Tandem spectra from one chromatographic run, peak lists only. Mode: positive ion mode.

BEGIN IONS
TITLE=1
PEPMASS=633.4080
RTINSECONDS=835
187.076 100
299.198 59
175.075 25
189.090 21
188.077 21
300.205 20
281.187 20
243.143 15
201.091 13
143.088 10
205.085 9
317.220 7
410.429 5
176.081 4
428.286 4
97.098 4
END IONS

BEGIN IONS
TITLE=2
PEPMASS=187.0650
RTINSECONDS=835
128.062 100
143.085 31
169.071 17
141.068 14
115.052 12
103.055 10
127.055 8
145.099 7
155.060 6
91.055 5
109.099 5
129.066 5
117.068 5
142.071 5
144.097 5
172.056 5
END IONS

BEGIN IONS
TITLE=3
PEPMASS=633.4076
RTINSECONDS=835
187.076 100
299.198 37
188.078 18
281.191 15
175.075 14
189.093 12
201.091 11
243.134 9
203.107 9
300.205 9
143.082 9
205.085 7
318.210 5
215.108 5
282.195 5
71.084 4
257.153 4
573.252 4
END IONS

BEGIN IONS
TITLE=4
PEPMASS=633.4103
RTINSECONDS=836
187.076 100
299.200 45
188.080 16
300.204 15
201.091 15
189.093 14
281.188 13
175.078 11
243.141 9
203.107 8
215.108 7
205.087 7
257.144 6
573.249 6
317.203 5
281.228 5
445.118 5
229.121 4
END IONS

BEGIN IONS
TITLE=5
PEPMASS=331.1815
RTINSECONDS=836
109.101 100
189.090 23
205.091 23
81.068 23
159.077 22
67.056 20
143.081 16
239.131 13
313.178 12
255.168 11
257.105 10
187.077 10
185.101 9
201.085 9
193.087 9
245.114 9
229.079 9
91.054 8
231.110 8
197.113 8
95.086 8
110.103 7
END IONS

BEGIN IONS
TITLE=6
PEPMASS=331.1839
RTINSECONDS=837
109.101 100
205.085 21
107.082 14
143.087 13
227.106 12
255.137 10
185.093 10
231.100 9
229.117 8
175.071 8
203.073 8
227.141 8
267.155 8
189.092 8
331.182 8
205.120 7
157.102 7
67.055 7
313.177 7
185.124 7
81.072 7
145.105 7
END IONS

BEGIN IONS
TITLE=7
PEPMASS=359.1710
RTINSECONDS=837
93.070 100
207.102 28
187.073 26
189.089 21
121.064 20
205.089 20
231.102 20
299.158 19
245.116 18
217.084 14
143.087 12
233.111 11
159.081 10
153.091 9
227.123 9
243.103 9
175.071 9
244.106 8
267.151 8
225.135 8
229.086 8
91.057 8
END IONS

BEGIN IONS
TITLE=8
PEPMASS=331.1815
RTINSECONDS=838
109.100 100
67.053 16
215.103 11
243.095 11
244.118 11
313.180 11
68.056 10
81.069 10
271.161 9
107.087 9
155.086 9
331.182 9
183.140 9
227.113 8
187.064 8
229.084 8
157.101 8
143.096 7
205.089 7
218.110 7
79.052 7
211.097 7
END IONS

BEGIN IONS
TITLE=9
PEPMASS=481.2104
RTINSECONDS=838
163.038 100
301.179 28
164.044 18
181.054 10
109.103 8
193.087 8
302.180 8
319.191 6
231.105 5
217.088 4
END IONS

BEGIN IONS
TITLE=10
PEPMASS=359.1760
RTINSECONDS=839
93.070 100
207.101 40
205.091 28
217.085 27
121.068 24
231.101 23
245.111 17
299.167 17
271.153 15
91.054 13
217.128 12
281.162 12
189.091 12
77.035 11
187.076 11
243.127 11
94.077 10
131.082 10
95.050 10
271.203 10
206.100 9
171.084 9
END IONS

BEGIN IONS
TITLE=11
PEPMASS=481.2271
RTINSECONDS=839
163.039 100
301.180 26
193.087 14
217.086 13
164.039 11
109.102 11
319.186 9
231.103 9
302.181 8
481.230 7
181.050 6
319.235 6
END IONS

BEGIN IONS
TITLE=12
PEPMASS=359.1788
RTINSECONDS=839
93.070 100
207.100 39
231.100 23
205.086 21
121.066 21
245.121 18
94.072 16
217.081 15
91.055 13
281.179 13
95.087 11
232.104 10
281.151 10
208.123 10
187.078 9
189.088 9
299.164 9
153.088 8
95.049 8
217.147 8
271.136 7
206.085 7
END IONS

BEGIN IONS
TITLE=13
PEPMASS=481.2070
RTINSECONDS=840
163.038 100
301.179 25
193.085 13
164.040 11
181.050 10
302.188 7
231.103 6
245.110 5
109.104 5
217.089 5
282.150 4
299.213 4
END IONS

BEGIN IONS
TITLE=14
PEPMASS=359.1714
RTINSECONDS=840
93.069 100
207.100 39
121.066 22
299.168 17
205.088 16
231.105 16
187.074 15
281.148 15
94.075 15
217.093 14
357.171 12
245.117 12
271.126 11
91.056 10
189.090 9
215.138 9
159.077 8
95.051 7
119.086 7
208.114 7
113.036 7
209.100 6
END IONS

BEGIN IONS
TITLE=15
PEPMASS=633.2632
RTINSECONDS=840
633.267 100
573.247 34
574.247 24
445.129 19
446.196 5
446.126 5
555.223 5
187.075 4
271.060 3
571.202 3
END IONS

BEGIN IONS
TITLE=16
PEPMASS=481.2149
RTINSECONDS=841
163.038 100
301.179 26
109.103 12
181.050 9
193.087 8
107.087 8
217.083 8
164.042 7
231.102 7
302.183 7
319.178 7
205.101 6
317.168 4
194.090 4
245.120 4
161.065 4
95.094 4
END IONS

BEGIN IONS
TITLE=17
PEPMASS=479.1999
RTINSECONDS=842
163.038 100
193.088 23
301.183 20
107.084 19
181.050 14
217.085 10
231.099 9
164.043 7
299.164 6
319.186 5
175.075 5
281.150 4
271.163 4
END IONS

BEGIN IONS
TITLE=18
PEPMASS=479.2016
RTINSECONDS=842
163.038 100
107.085 23
193.086 15
301.182 13
164.042 13
217.084 9
231.096 8
109.099 5
299.164 5
271.171 5
108.085 4
79.054 4
END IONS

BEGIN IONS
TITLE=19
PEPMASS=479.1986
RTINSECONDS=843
163.038 100
301.177 29
107.083 28
193.085 22
231.096 12
319.192 10
79.053 10
181.046 8
217.087 8
271.174 8
109.101 7
299.159 7
164.036 6
205.088 5
283.170 5
197.133 5
269.146 4
END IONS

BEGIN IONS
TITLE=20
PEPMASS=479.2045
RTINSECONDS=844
163.039 100
301.181 23
193.083 21
107.086 19
231.102 7
181.049 6
271.164 6
217.088 6
299.161 5
299.192 5
319.186 4
END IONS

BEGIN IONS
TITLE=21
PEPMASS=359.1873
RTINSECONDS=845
93.070 100
207.103 41
217.087 19
189.086 16
271.140 15
231.104 14
121.064 14
205.084 13
245.117 9
171.082 8
208.101 8
193.094 7
243.095 7
161.100 7
81.067 7
232.109 7
159.080 7
282.147 6
94.075 6
357.174 6
253.123 6
95.092 5
END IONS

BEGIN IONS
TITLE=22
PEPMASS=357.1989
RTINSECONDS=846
93.070 100
207.100 28
121.064 24
299.165 21
187.074 19
159.079 16
269.185 15
229.082 15
245.115 15
231.104 14
189.087 14
205.083 14
241.120 11
232.105 10
297.177 9
127.069 9
269.113 9
205.116 9
95.050 8
217.078 8
227.115 8
244.115 8
END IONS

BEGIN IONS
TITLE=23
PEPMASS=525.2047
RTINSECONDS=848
163.039 100
507.198 72
327.160 37
345.168 31
489.196 29
508.206 26
109.102 14
479.189 11
490.203 9
509.212 9
164.039 8
346.171 8
181.051 8
506.188 8
328.160 7
421.135 5
381.097 5
177.057 5
327.281 5
145.027 5
329.151 5
221.083 4
END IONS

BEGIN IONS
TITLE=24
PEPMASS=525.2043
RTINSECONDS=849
163.039 100
507.198 67
345.169 42
327.160 29
489.188 22
508.205 17
164.040 15
509.209 12
346.176 11
491.202 10
328.158 9
109.104 9
219.064 8
181.048 6
463.229 6
505.195 5
121.065 5
379.118 5
490.193 5
461.187 5
67.054 5
480.202 4
END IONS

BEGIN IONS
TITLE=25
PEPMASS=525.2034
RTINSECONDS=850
163.040 100
507.200 62
345.168 36
327.158 31
508.206 24
489.186 18
509.203 13
328.166 13
346.171 11
109.100 9
164.046 8
490.198 8
181.050 7
505.187 6
461.192 6
121.066 6
506.195 5
491.201 5
347.188 4
451.197 4
END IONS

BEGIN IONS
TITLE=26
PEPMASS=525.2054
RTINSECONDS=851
163.039 100
507.201 55
327.160 29
345.169 24
489.190 23
508.202 18
328.160 10
181.047 8
164.044 8
109.100 6
479.204 6
509.214 6
490.203 5
505.172 5
506.197 5
346.173 5
189.017 5
523.183 4
309.149 4
END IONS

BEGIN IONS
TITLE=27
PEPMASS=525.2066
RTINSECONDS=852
163.039 100
507.199 50
345.170 30
327.159 27
489.187 24
508.202 20
109.099 12
328.162 11
164.044 9
181.048 8
505.192 8
490.202 6
346.167 6
506.187 5
461.194 4
END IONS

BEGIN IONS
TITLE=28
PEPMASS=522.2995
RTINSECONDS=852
163.039 100
507.201 87
327.159 40
345.168 39
505.184 39
95.050 31
489.189 29
506.191 17
297.188 16
469.261 14
470.273 11
325.143 10
375.217 10
219.060 9
298.194 9
357.204 8
409.240 8
469.318 7
299.165 7
109.102 7
410.235 7
461.198 7
END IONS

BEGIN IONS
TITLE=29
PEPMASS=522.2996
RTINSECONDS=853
163.039 100
507.200 78
95.049 47
327.158 41
505.184 36
345.168 34
489.187 30
469.258 19
297.181 18
109.101 15
506.183 13
298.180 12
357.211 11
375.225 9
299.156 9
410.240 8
409.231 7
461.228 7
470.263 7
164.042 6
187.071 6
343.143 6
END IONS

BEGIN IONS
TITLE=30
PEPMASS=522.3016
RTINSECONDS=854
163.039 100
507.201 76
95.049 50
505.181 36
327.158 31
345.171 31
297.184 27
489.187 19
469.254 17
506.192 11
109.102 11
357.214 10
187.075 9
67.052 9
461.190 8
315.185 7
325.142 7
181.050 6
470.263 6
217.043 5
301.168 5
375.232 5
END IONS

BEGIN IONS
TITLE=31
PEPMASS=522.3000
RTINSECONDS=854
163.039 100
507.201 65
505.181 36
345.168 34
327.156 32
95.049 29
489.185 25
297.187 21
469.254 20
109.101 17
357.202 12
409.233 12
506.189 11
187.076 8
325.144 8
470.257 8
67.054 7
315.189 7
241.123 7
375.225 6
281.156 5
299.140 5
END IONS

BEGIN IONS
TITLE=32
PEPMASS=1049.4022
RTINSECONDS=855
525.212 100
507.194 54
526.207 27
508.195 18
345.165 11
508.281 9
1030.402 8
1013.378 8
509.196 7
1012.379 7
1049.414 6
1013.472 6
1029.429 6
346.163 6
653.365 5
END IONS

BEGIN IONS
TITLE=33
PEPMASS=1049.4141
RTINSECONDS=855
525.207 100
507.203 23
526.226 17
508.206 13
345.181 9
1030.398 7
1013.372 6
527.213 5
1029.369 4
667.222 4
END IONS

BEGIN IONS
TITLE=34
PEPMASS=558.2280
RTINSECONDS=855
507.200 100
505.179 60
163.042 36
345.172 32
508.197 28
489.192 19
523.187 18
524.181 15
506.192 15
327.162 11
490.212 11
257.145 9
523.258 8
297.184 8
181.043 7
299.182 7
326.148 6
298.245 6
508.274 6
164.040 6
END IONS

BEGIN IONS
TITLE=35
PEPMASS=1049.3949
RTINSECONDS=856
525.211 100
507.198 38
526.209 34
508.205 20
345.168 11
1012.386 9
527.247 8
508.284 7
1030.380 6
1011.352 6
523.254 5
1031.315 5
1047.356 5
481.222 5
508.385 5
END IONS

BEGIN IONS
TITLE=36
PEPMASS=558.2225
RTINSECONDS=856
507.198 100
505.179 50
345.170 24
163.036 24
523.203 21
506.187 19
489.179 17
327.159 16
524.189 14
508.211 10
109.101 7
343.147 6
207.047 6
455.261 6
479.177 6
241.137 6
315.228 6
183.113 6
318.175 5
462.206 5
END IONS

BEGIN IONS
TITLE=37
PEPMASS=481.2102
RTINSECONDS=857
163.039 100
301.179 36
231.100 17
164.042 11
193.083 9
302.178 9
283.169 9
217.087 8
319.177 7
109.099 7
181.047 6
145.039 5
END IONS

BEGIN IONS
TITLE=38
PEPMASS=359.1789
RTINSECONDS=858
93.070 100
207.102 28
271.134 19
245.116 18
205.085 18
121.064 13
299.155 12
217.087 11
187.075 9
95.050 9
67.054 8
91.053 8
94.073 8
241.122 8
77.037 8
243.134 7
189.094 7
153.091 7
231.119 6
243.098 6
227.096 6
215.099 5
END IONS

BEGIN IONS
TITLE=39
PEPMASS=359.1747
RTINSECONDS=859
93.070 100
207.100 24
217.085 16
205.082 16
189.092 13
245.114 12
91.054 12
121.061 12
271.139 12
299.166 11
231.103 9
217.126 9
272.144 7
208.102 7
229.084 6
159.082 6
171.079 6
211.065 5
95.049 5
243.098 5
153.091 5
327.173 5
END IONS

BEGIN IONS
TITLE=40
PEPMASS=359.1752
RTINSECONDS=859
93.070 100
207.101 42
121.063 21
245.117 18
205.085 16
91.055 16
231.102 15
217.094 14
271.128 14
299.164 14
94.071 14
159.082 11
77.041 10
208.104 10
189.092 9
232.112 9
243.110 9
95.086 8
187.076 7
83.012 6
153.089 6
309.152 6
END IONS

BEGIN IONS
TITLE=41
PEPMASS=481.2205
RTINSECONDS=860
163.038 100
301.179 29
193.085 15
164.045 11
319.191 10
481.222 10
231.098 9
181.046 8
109.099 8
217.086 6
302.186 4
320.193 4
283.168 4
END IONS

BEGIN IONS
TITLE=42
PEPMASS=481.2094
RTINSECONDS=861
163.038 100
301.180 27
319.189 16
231.100 14
481.209 12
109.102 12
181.048 11
193.088 10
217.083 9
164.044 9
302.179 5
245.138 4
END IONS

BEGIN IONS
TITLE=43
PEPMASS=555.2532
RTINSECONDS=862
163.040 100
505.189 20
164.042 15
523.187 11
297.180 8
145.032 6
193.057 4
232.102 4
END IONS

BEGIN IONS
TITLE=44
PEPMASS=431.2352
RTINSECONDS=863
95.049 100
301.180 86
193.084 66
413.233 61
109.100 59
231.098 33
217.086 31
302.173 25
67.054 24
218.086 23
319.194 20
215.102 18
414.239 16
113.058 14
283.192 14
283.161 13
110.107 13
96.053 11
245.109 10
191.099 10
259.124 10
233.124 9
END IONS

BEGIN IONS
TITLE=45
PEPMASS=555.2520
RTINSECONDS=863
163.039 100
164.042 16
505.181 10
297.182 9
END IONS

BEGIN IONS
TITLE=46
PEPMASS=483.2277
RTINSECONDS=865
163.039 100
301.180 52
193.085 38
109.100 25
165.053 23
302.184 21
231.097 20
164.044 15
123.045 14
194.082 12
217.090 12
319.180 11
218.085 10
219.105 9
181.046 8
228.110 7
302.232 7
320.185 7
95.083 7
83.080 7
179.092 6
189.088 6
END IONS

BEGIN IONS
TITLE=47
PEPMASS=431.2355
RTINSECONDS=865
95.049 100
301.178 91
193.084 58
413.234 57
109.101 46
231.100 38
113.060 31
217.086 28
67.055 26
302.182 20
414.237 15
283.166 12
218.090 9
205.083 9
245.123 8
194.089 8
317.171 8
96.049 7
219.105 7
319.191 6
81.069 6
232.103 6
END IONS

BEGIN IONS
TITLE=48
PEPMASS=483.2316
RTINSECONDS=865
163.039 100
301.180 78
483.232 61
193.084 54
302.185 26
109.102 25
123.041 24
231.101 23
165.055 23
217.083 21
319.188 17
164.042 17
320.182 12
191.068 8
283.162 8
274.244 8
175.067 7
181.042 7
203.081 7
227.104 7
481.234 7
283.208 6
END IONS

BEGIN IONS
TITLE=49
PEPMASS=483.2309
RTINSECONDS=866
163.038 100
301.181 81
483.236 62
193.086 50
109.101 40
123.043 31
302.182 31
231.107 23
164.044 21
165.052 20
217.087 14
319.193 13
181.046 12
283.174 9
218.089 9
205.087 8
227.106 8
245.113 7
481.237 7
175.073 6
320.194 6
203.121 6
END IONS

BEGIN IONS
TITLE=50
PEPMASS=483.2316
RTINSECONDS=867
163.038 100
301.179 90
483.236 68
193.086 54
109.100 42
302.179 37
165.051 31
123.044 26
217.081 21
319.196 19
231.098 18
181.050 16
481.222 15
164.044 15
67.053 11
245.115 10
227.112 10
283.175 9
219.109 8
284.164 8
207.094 7
259.131 6
END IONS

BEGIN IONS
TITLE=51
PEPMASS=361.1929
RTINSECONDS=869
329.174 100
93.070 70
361.198 52
330.177 32
301.177 32
207.104 26
231.098 16
245.114 16
205.087 12
217.089 11
91.052 10
189.093 10
159.076 8
243.123 7
271.134 7
121.064 7
359.188 7
95.047 7
232.103 7
246.129 6
255.137 6
299.178 6
END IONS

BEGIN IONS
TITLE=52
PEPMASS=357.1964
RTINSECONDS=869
93.070 100
207.101 37
121.063 19
205.087 16
245.116 15
217.084 15
187.070 15
189.091 14
271.130 14
231.108 13
299.164 9
159.080 8
327.157 7
161.096 7
125.098 6
153.087 6
171.083 6
95.083 6
243.143 6
91.057 5
199.065 5
119.048 5
END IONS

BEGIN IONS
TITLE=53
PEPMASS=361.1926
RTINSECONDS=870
329.176 100
93.070 71
301.181 31
207.101 28
330.178 24
121.064 14
299.166 13
232.107 12
245.120 11
94.074 10
205.084 8
208.109 8
231.099 7
271.143 7
91.051 6
205.123 6
217.081 6
159.077 6
109.069 6
217.118 6
208.138 6
302.188 5
END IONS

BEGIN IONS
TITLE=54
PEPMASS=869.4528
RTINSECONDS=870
417.232 100
435.240 77
418.237 26
436.237 19
357.197 11
375.212 10
375.256 6
419.426 4
163.049 4
END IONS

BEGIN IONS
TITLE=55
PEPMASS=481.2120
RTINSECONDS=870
163.040 100
301.181 41
231.101 15
217.084 15
193.084 12
481.214 12
164.042 11
109.102 10
181.046 10
302.181 9
319.184 9
165.053 7
123.044 7
283.182 4
199.083 4
END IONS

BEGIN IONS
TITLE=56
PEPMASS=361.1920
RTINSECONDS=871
329.174 100
93.070 65
301.176 43
207.101 29
330.180 28
231.101 14
245.118 13
94.075 12
299.162 11
217.084 11
189.091 10
121.072 9
243.101 9
233.130 8
95.085 8
271.132 8
205.089 8
187.075 7
246.116 6
77.039 6
159.083 6
208.108 6
END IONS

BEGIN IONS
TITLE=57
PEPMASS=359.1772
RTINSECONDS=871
93.070 100
329.173 57
207.101 43
245.117 27
301.183 17
189.089 17
205.087 17
231.105 17
159.080 14
94.073 14
95.048 13
91.052 12
121.065 12
232.107 11
271.129 11
187.074 11
299.165 11
217.091 9
253.158 9
227.105 8
95.088 8
281.161 8
END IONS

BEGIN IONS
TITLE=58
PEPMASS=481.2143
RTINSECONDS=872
163.039 100
301.179 35
193.085 10
481.217 10
164.040 9
302.179 9
231.103 9
319.193 8
217.087 8
109.099 7
181.048 7
191.065 5
END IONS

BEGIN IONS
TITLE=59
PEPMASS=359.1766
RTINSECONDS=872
93.070 100
329.173 35
207.102 31
231.103 23
245.118 21
95.049 18
205.084 17
299.162 15
91.054 13
271.134 13
121.065 13
189.089 12
159.076 9
217.086 9
187.075 9
95.085 8
301.182 8
208.100 8
232.111 6
243.107 6
327.152 6
281.154 6
END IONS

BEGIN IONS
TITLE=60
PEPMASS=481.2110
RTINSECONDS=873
163.038 100
301.180 31
193.087 13
164.043 12
109.101 9
319.190 9
217.085 8
481.215 8
181.048 7
231.099 7
302.184 6
283.174 5
END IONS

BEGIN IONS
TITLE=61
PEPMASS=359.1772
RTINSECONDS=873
93.070 100
207.100 36
245.116 31
231.100 21
329.173 19
121.065 19
95.048 19
299.163 18
189.091 14
205.084 13
217.086 13
243.100 11
327.160 11
95.085 10
271.134 10
94.071 10
91.054 10
217.116 10
187.076 9
232.106 9
227.106 9
153.090 8
END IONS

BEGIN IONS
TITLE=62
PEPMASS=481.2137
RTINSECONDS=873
163.039 100
301.180 38
231.101 13
217.087 11
181.051 10
193.087 10
164.042 9
319.189 8
302.186 7
109.101 7
123.041 4
END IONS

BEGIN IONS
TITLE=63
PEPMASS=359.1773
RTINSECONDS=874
93.070 100
207.101 41
245.117 28
231.103 20
121.065 16
205.083 14
217.084 14
299.165 14
95.049 14
329.174 11
271.132 11
232.108 11
91.053 10
189.093 9
243.100 8
159.080 8
94.075 7
187.077 7
127.073 7
281.155 6
327.161 6
95.087 6
END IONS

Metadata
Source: Eremophila scaberula
Instrument: micrOTOF-Q II
Sample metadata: material: leaf extract; setting: southwestern temperate; phylogenetic clade: h14
Dataset: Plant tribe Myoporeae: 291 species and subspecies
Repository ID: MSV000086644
